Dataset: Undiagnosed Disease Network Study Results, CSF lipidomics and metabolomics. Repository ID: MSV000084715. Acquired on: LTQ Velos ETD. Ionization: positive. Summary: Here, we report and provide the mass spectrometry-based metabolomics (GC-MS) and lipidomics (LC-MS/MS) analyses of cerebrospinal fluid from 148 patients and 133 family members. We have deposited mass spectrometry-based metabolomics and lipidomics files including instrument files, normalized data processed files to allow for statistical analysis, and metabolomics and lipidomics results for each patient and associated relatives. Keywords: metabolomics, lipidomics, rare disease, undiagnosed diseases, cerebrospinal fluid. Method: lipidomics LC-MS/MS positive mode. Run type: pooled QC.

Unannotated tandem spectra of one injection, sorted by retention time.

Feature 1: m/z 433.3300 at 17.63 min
127.0724 64
141.1006 80
149.1058 17
275.1718 100
289.1746 93
293.3017 24
307.2626 21
320.8972 7
322.9579 7
345.2255 5
373.1455 7
375.2160 8
415.3188 29
416.3155 18

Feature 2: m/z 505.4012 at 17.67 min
347.3214 10
375.2869 9
385.3410 13
413.2706 9
417.2570 15
421.0872 13
445.3827 39
446.9716 35
449.4783 13
462.2073 15
469.8042 13
487.3686 100
488.3640 54
497.0666 98

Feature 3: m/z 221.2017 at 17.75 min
110.9303 10
162.1514 6
163.1108 8
165.1689 6
179.1599 23
193.1297 18
203.1425 100
204.2625 10

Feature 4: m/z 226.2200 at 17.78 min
86.1038 16
114.1333 1
121.9680 1
126.1425 1
143.1416 1
150.1333 8
152.1350 1
154.8925 2
166.0672 20
167.1675 23
168.1668 3
208.1663 11
209.1872 5
226.2169 100

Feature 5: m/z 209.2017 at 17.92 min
109.1239 3
113.1033 5
121.0478 3
124.1368 17
148.9854 55
151.1093 12
153.1878 10
163.1697 6
166.1369 9
167.1432 38
177.2282 5
181.0189 7
182.1494 64
191.0804 100

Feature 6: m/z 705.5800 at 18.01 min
184.0740 100
185.0776 25
186.0783 11

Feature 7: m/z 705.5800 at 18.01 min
184.0669 100
185.0562 28
186.0828 10
686.5134 4
687.6081 11

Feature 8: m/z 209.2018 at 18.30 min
121.1414 7
123.1132 6
124.1536 17
139.1811 40
149.0823 72
153.1358 23
163.1996 16
167.1035 64
173.2141 4
177.1805 8
181.1804 8
191.1523 100
192.1775 36

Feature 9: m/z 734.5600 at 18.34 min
184.0178 100
185.0342 19
186.0049 3
684.4214 4
685.2347 39

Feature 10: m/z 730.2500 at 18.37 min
184.0979 34
237.1245 11
681.2625 100
711.6783 3

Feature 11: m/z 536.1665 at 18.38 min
147.0667 13
149.0458 60
221.0858 17
223.0650 12
281.0529 100
282.0533 16
299.0635 73
300.0638 12
326.9680 13
341.0200 16
344.9787 21
359.0310 12
415.0396 46
416.0401 11

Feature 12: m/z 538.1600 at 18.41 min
147.0664 18
149.0456 89
151.0422 23
221.0853 20
281.0524 97
282.0529 44
283.0498 100
299.0630 73
300.0631 36
301.0605 78
328.9652 17
343.0171 22
346.9758 29
417.0364 87

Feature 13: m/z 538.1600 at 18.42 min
281.0999 7
282.0958 4
283.0800 9
504.2640 5
505.1773 36
520.5236 20
521.2083 100

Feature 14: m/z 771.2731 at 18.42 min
133.0125 4
133.9619 4
162.9562 100
184.0740 63
212.9481 3
250.9970 4
251.2548 4
307.6754 4
509.1140 4
549.4904 18
550.4991 5
711.4370 28
712.4440 20
769.6366 4

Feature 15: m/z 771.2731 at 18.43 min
587.5042 3
711.5156 100
712.5153 53

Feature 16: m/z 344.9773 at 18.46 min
156.8385 13
177.1943 17
215.1169 7
253.2195 18
256.9798 19
273.3027 11
285.2665 17
287.2246 16
288.2851 12
303.1480 21
303.8580 22
316.2179 5
327.3195 100
328.1819 9

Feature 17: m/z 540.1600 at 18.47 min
283.0429 8
285.0366 4
506.2094 3
507.1004 35
522.5380 11
523.1652 100

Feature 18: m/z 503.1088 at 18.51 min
147.0663 25
149.0454 100
167.0560 14
221.0851 25
239.0959 9
281.0522 86
299.0628 65
326.9670 25
341.0191 22
344.9776 42
359.0300 17
415.0384 52

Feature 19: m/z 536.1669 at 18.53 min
147.0662 12
149.0455 52
167.0560 8
221.0852 14
223.0646 11
225.0439 4
239.0958 5
281.0523 100
299.0628 78
326.9669 11
341.0191 16
344.9777 18
359.0300 13
415.0384 54

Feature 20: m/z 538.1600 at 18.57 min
147.0662 23
149.0454 92
151.0421 26
221.0855 18
281.0523 93
282.0528 44
283.0495 100
299.0627 73
300.0630 37
301.0605 80
343.0160 21
346.9753 25
361.0273 19
417.0363 100

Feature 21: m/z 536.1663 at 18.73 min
147.0662 15
149.0454 59
167.0559 8
221.0852 15
223.0645 11
225.0435 4
239.0961 5
281.0523 100
299.0628 84
326.9669 14
341.0193 15
344.9776 24
359.0298 13
415.0383 43

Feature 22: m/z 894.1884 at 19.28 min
146.9824 54
602.5151 10
623.5040 11
624.5062 24
625.5125 66
627.4254 9
670.0028 11
725.3085 15
749.5002 49
764.7551 9
781.3796 100
782.3838 34
808.5840 27
837.4464 32

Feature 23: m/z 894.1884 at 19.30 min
771.2832 5
787.0940 28
808.6824 26
809.6644 6
837.5623 26
838.5715 17
845.1953 8
859.2506 16
861.2932 6
875.7706 6
877.1089 100
877.9810 6

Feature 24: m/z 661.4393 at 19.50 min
493.2518 22
549.3148 77
605.3776 100
661.4402 50

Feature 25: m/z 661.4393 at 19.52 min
549.3803 11
605.4255 100

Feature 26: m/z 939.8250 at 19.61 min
603.6199 94
621.6145 9
885.8948 100
903.0485 6
903.8890 17
919.9793 4
921.3250 35
921.9507 89

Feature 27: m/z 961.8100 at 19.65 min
661.6821 100
662.7437 30

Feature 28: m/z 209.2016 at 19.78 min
124.0557 4
135.1402 2
139.1799 10
149.0356 15
152.1429 14
153.1207 5
163.1762 3
167.0718 12
177.0921 1
181.0875 3
182.2076 20
191.1090 31
192.2019 9
209.1979 100

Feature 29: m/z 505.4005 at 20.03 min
151.0977 100
235.2287 62
313.2105 54
353.7248 60
386.0964 56
440.3298 69

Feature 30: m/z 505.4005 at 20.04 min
109.1320 8
151.1824 12
320.2864 10
405.3474 9
445.3348 17
446.3629 17
447.2906 34
469.4874 13
475.3858 11
487.4062 73
488.3443 42
496.7885 100
497.4459 37
499.9955 8

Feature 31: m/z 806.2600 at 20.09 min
237.0802 100
238.0808 26
239.0768 28
311.0991 6

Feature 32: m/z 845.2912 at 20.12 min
309.2693 12
478.3474 41
479.3489 17
480.4952 13
504.3165 85
505.5568 21
506.4756 19
588.4016 19
760.6282 11
774.6107 24
783.7864 18
784.6373 100
785.7188 68
786.5967 15

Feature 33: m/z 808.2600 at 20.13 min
163.0604 3
223.0644 4
237.0802 100
238.0809 42
239.0767 66
240.0781 12
241.0738 5
311.0986 4
312.1004 3
313.0964 5

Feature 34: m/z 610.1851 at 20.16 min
147.0663 3
149.0456 15
221.0853 31
239.0962 10
267.0002 9
281.0526 20
285.0110 23
299.0631 15
344.9783 4
355.0714 100
400.9863 15
415.0388 11
418.9970 5

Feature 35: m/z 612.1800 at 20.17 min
149.0455 25
221.0853 37
223.0818 16
281.0524 19
283.0497 15
285.0110 25
287.0081 20
299.0629 14
301.0604 12
355.0715 60
356.0722 37
357.0692 100
402.9842 22
417.0361 14

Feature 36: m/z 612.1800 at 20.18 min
221.1447 4
281.1169 4
283.1006 4
355.2206 62
356.2437 45
357.0881 100
371.1331 3
373.1587 6
579.1931 9
595.1014 6

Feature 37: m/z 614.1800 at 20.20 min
149.0455 24
221.0852 26
223.0817 30
283.0495 22
285.0108 16
287.0079 37
301.0598 21
355.0710 19
356.0717 23
357.0692 100
358.0693 42
359.0665 56
402.9836 14
404.9824 22

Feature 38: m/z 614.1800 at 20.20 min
221.1879 3
223.1092 4
283.0899 5
355.1456 19
356.1646 27
357.1250 100
358.1031 50
359.0905 70
373.1266 5
375.2292 4
581.1853 10
597.1968 8

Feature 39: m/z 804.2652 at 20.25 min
237.0671 19
754.6697 18
755.3040 100

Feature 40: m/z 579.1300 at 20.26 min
221.2032 41
222.0382 59
223.1859 58
240.1484 31
265.1597 30
283.0678 34
355.1980 52
355.9823 31
357.1039 100
417.1249 62
491.0836 60
521.1818 48
561.4520 34
570.7924 55

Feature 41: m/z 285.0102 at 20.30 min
123.0630 5
199.1428 9
211.2013 9
225.2775 29
226.0253 9
227.1887 18
237.0873 6
239.2549 21
243.2299 10
253.1073 8
267.1439 79
268.0442 5
269.0492 100
270.1649 5

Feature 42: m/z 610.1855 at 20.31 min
147.0663 3
149.0455 14
221.0852 30
239.0959 10
267.0000 9
281.0524 19
285.0108 21
299.0628 14
344.9779 3
355.0712 100
400.9860 14
415.0384 11
418.9970 5

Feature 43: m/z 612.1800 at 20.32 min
221.1158 3
281.0864 4
283.1281 4
355.1465 56
356.1250 40
357.0980 100
373.2133 6
579.1677 8
595.2836 7

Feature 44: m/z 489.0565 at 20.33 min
147.0635 5
149.0452 20
160.9426 4
167.1445 5
172.0226 4
195.1026 9
237.1127 6
293.9895 3
329.3876 4
395.1373 4
400.9860 100
418.9969 36

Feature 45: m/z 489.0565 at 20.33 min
165.0433 17
183.1507 4
219.1113 9
221.1164 9
237.1543 22
377.0313 5
400.9615 100
401.8599 7
419.0835 7
429.2678 4
433.3366 61
470.2804 4
471.3127 21
472.2602 5

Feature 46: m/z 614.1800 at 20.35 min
221.1769 3
223.1272 4
283.0507 5
355.1449 18
356.1583 23
357.1121 100
358.1070 53
359.0883 71
373.2020 5
374.1520 4
375.1351 5
581.1692 13
597.2918 10

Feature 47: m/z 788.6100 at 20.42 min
184.0325 100
185.0230 26
186.0087 9

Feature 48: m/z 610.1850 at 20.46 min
147.0661 4
149.0454 15
221.0851 30
239.0958 10
266.9998 9
281.0522 20
285.0107 23
299.0625 16
344.9779 4
355.0710 100
400.9858 15
415.0381 11
418.9969 5

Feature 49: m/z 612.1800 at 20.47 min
149.0452 20
221.0851 33
223.0809 13
239.0948 11
281.0526 15
283.0486 14
285.0104 19
287.0071 15
301.0602 12
355.0709 62
356.0718 33
357.0685 100
402.9836 17
417.0357 13

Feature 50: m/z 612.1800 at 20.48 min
221.1257 5
281.0582 5
283.1722 4
355.1208 56
356.1498 40
357.0981 100
371.1032 5
373.1934 5
579.0625 7
595.4038 8

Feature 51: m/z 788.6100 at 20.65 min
184.0599 100
185.0488 23
186.0675 9

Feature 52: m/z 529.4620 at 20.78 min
149.0273 7
167.1241 7
203.1909 4
219.1965 14
259.1487 9
399.3290 27
417.3401 100
473.4121 8
487.4827 25

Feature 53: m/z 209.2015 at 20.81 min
124.1243 22
125.0945 4
139.1009 43
149.1041 54
151.1892 9
152.1268 53
153.1205 19
163.1619 6
164.1639 5
167.0809 42
182.1904 80
191.0816 100

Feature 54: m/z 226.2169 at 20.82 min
86.1049 96
100.1264 100
126.1441 6
141.1398 54
150.1485 37
165.1462 7
166.1012 79
167.1698 100
168.2142 17
169.1916 10
180.1362 8
184.1761 10
194.1994 6
208.1723 32

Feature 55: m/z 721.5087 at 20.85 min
183.9883 33
283.2908 32
397.2896 17
479.4088 19
521.3335 34
591.3327 21
633.4103 17
661.5540 60
662.3707 19
663.4859 82
677.5307 30
703.6760 100
704.6055 32
705.8365 24

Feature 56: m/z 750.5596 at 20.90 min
184.0741 100
185.0776 21
186.0780 6
439.1870 4
495.2468 6
551.3290 7

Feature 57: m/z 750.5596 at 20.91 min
184.1366 100
185.1066 35
186.0737 9
390.3614 10
625.6007 22
626.6074 30
652.6926 8
663.4141 80
664.3553 7
691.8256 9
715.6584 7
720.4498 5
732.6783 14
733.7457 8

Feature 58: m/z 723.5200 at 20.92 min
598.8607 4
599.6315 12
607.5325 4
608.4467 5
625.6455 4
663.5179 77
664.5549 100
679.1480 3
704.8782 5
705.6309 26
706.6389 20

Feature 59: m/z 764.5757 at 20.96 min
102.1279 100
184.0740 4

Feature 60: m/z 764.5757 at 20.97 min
184.1165 17
378.2859 31
522.6321 11
663.4894 100
679.3471 12
680.2231 9
704.3546 12
705.4759 13
726.8964 9
728.5217 9
729.4056 10
745.6068 15
746.6460 39
747.6860 23

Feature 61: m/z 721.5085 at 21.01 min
184.1576 45
236.0893 44
255.2864 61
278.2642 35
343.3602 31
369.2647 37
380.9938 38
437.5219 36
589.2618 31
591.5737 45
663.4786 63
676.9703 43
685.6290 39
703.5552 100

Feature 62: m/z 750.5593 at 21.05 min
114.0828 3
147.0992 3
184.0741 100
185.0782 20
192.9240 3

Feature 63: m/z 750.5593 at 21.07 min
184.1153 100
185.2007 15
609.6417 34
625.6364 34
626.6083 25
663.5970 31
690.4566 16
691.5878 22
692.5120 25
707.4573 50
715.1289 16
731.9905 16
732.7208 36
733.7097 25

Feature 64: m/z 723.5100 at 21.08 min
120.9132 4
133.0859 10
146.9822 6
184.0740 100
185.0779 24
186.0781 10
204.8908 4
240.2164 4
325.0767 4
422.4501 5
431.1229 5
552.3271 7
598.5539 4
638.5980 4

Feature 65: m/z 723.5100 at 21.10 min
184.0649 47
185.1285 12
593.4713 7
599.6416 22
607.0047 6
611.5067 7
625.6606 12
663.4935 38
664.6489 52
665.5650 14
680.6413 10
691.5098 6
705.5046 100
706.5479 73

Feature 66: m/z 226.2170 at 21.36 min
123.1204 20
127.1682 7
141.1351 63
155.1974 3
166.1129 88
167.1627 100
184.1031 9
208.1696 37
209.1627 15

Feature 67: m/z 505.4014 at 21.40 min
281.0064 14
283.1295 13
301.1715 10
333.3207 10
364.2489 32
389.3065 9
417.1303 13
445.1532 37
447.2347 34
469.2749 19
487.3871 98
488.3006 69
497.1810 100
499.6569 9

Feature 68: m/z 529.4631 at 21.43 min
149.0658 8
167.1055 7
219.1776 16
259.1666 7
357.3386 3
399.3557 26
417.3275 100
417.9322 3
473.4162 6
487.5062 26

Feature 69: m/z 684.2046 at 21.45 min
149.0458 38
221.0857 51
225.0443 34
239.0964 16
281.0529 21
285.0114 25
299.0636 15
341.0198 100
342.0203 22
355.0723 59
359.0307 79
360.0311 17
400.9868 17
429.0912 28

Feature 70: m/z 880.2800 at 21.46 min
163.0612 5
237.0804 100
238.0811 27
239.0770 22
311.0993 7

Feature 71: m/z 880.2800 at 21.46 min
237.0972 11
238.0875 3
829.7451 3
830.5706 20
831.2772 100

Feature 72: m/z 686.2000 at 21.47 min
149.0458 66
221.0857 72
225.0444 51
285.0114 31
341.0198 100
342.0203 78
343.0178 75
355.0722 61
356.0727 48
357.0699 48
359.0307 81
360.0310 61
361.0281 62
431.0893 31

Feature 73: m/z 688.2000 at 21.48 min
149.0455 47
221.0852 45
223.0811 34
341.0188 36
342.0195 43
343.0168 100
344.0171 44
357.0692 71
358.0697 32
360.0303 35
361.0276 88
362.0279 37
363.0253 31
431.0883 41

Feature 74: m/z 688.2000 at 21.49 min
341.0986 4
342.1093 4
343.0221 12
345.0105 6
355.0915 7
356.0910 8
357.0985 22
358.1037 11
359.0868 10
429.1383 17
430.1573 28
431.1129 100
432.0929 61
433.0616 91

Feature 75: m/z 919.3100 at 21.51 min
492.4404 19
769.4552 38
818.6845 62
822.5649 17
833.5062 18
834.7053 100
858.7105 45
859.6407 53
860.6893 69
863.4249 19
866.0449 17
889.8228 19
901.1583 53
902.0684 26

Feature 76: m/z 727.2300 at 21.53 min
230.2487 17
422.4239 25
434.0331 26
481.3275 19
493.9287 29
629.8467 32
640.2332 25
642.3167 20
667.7659 24
683.4810 44
708.7480 24
709.5554 74
710.5961 100
718.1645 23

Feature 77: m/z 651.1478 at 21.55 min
220.9940 67
295.1310 26
341.4233 31
355.1686 58
421.3265 28
429.2219 45
489.0687 55
521.1091 25
563.2917 34
591.2422 73
607.1289 28
608.6816 29
633.0511 100
633.6990 52

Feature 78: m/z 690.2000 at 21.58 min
149.0458 43
221.0849 35
223.0812 57
227.0407 39
343.0165 95
344.0174 70
345.0142 100
357.0688 62
358.0696 47
359.0663 83
361.0285 74
362.0276 56
363.0255 83
433.0854 51

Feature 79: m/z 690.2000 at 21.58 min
343.0532 7
344.1458 7
344.9685 11
357.0591 18
358.0260 11
359.0472 20
361.0182 8
430.0821 8
431.0711 39
432.0986 56
433.0696 100
434.0405 45
435.0632 50
690.1954 51

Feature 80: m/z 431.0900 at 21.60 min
341.0513 20
342.0743 17
343.0527 100
359.0438 4
361.0297 18

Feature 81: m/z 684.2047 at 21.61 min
149.0455 31
207.0332 8
221.0852 44
225.0438 28
239.0959 14
281.0522 18
285.0110 18
299.0627 14
341.0191 100
355.0713 72
359.0300 81
400.9861 17
429.0904 43
475.0053 8

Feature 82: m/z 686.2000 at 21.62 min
149.0454 54
221.0852 70
225.0439 44
239.0959 28
341.0190 86
342.0198 52
343.0167 100
355.0709 64
356.0719 37
357.0690 67
359.0300 78
360.0310 44
361.0275 75
431.0881 60

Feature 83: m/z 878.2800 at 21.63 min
237.1028 14
607.2369 3
818.6677 10
819.7216 4
828.5172 12
829.3270 100

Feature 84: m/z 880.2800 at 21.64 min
237.0934 9
239.0736 4
830.4191 15
831.2261 100

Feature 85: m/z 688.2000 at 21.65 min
149.0455 44
221.0852 40
223.0818 29
341.0192 32
342.0201 31
343.0168 100
344.0174 40
345.0152 42
357.0698 56
361.0274 82
362.0272 35
363.0254 33
431.0887 33
433.0863 32

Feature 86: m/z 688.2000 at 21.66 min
343.0320 13
344.1343 6
345.0750 6
355.1779 8
356.2532 6
357.1080 20
358.1124 8
359.1877 9
429.1516 14
430.1158 24
431.1129 100
432.1414 58
433.1026 92
447.1977 7

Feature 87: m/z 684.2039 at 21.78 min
149.0455 30
207.0331 8
221.0852 47
225.0438 29
239.0959 15
281.0523 17
285.0108 19
299.0628 14
341.0190 100
355.0712 73
359.0300 81
400.9857 16
429.0902 45
475.0050 9

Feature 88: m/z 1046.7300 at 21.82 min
748.6255 23
749.6721 35
762.3351 12
805.9536 12
810.8735 100
811.8292 16
828.5571 15
896.7035 60
948.9373 13
961.7036 24
986.8171 28
987.8197 16
988.8424 29
1028.9528 34

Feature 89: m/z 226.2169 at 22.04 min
86.0940 97
100.1173 100
123.1453 23
127.1463 5
141.1017 51
150.1573 19
155.0583 6
166.1165 72
168.2120 16
169.2070 6
180.1791 6
184.2274 12
208.1202 28
209.2085 15

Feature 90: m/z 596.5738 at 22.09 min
94.0480 78
105.9537 77
133.0854 86
135.1332 100
223.8223 83
324.3659 91
426.4830 81
474.7148 84
560.7563 84

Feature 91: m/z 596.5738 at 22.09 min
355.4400 8
437.4699 6
467.2349 14
511.1516 8
521.7690 6
523.4202 34
536.4752 7
538.4008 10
552.1328 9
561.6849 6
565.2778 7
577.7311 19
578.5834 33
579.5325 100
